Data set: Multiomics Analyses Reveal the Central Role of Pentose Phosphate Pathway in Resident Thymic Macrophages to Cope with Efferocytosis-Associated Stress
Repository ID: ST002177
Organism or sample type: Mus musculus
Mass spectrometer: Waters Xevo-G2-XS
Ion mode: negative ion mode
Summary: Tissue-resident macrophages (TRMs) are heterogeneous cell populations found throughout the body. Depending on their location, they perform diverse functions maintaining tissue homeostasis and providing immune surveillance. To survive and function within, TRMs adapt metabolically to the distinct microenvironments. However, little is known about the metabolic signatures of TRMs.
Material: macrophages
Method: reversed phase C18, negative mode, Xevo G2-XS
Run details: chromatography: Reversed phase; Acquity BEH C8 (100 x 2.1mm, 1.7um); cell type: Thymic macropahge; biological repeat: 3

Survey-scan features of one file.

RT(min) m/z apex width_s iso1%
6.17 178.842 2.3e4 33 -
6.17 118.924 2.0e4 36 -
6.17 176.843 1.3e4 26 -
6.17 180.840 1.0e4 18 -
6.24 753.547 1.3e5 3 -
6.31 162.960 1.2e4 5 -
6.35 146.966 1.9e4 22 -
6.41 253.216 1.2e4 4 -
6.41 194.905 4.2e3 6 -
6.61 180.840 3.4e3 47 -
6.62 178.842 7.7e3 62 -
6.67 118.009 3.8e3 27 -
6.67 95.980 2.9e3 56 -
6.81 154.960 1.8e4 51 -
6.90 96.977 2.7e3 47 -
6.94 194.952 3.7e3 71 -
7.43 117.928 1.7e3 9 -
7.47 192.911 1.8e3 13 -
7.85 146.966 1.9e3 13 -
7.90 118.993 1.4e3 10 -
8.21 180.840 1.6e3 28 -
8.56 194.952 2.0e3 38 -
8.79 180.840 1.5e3 25 -
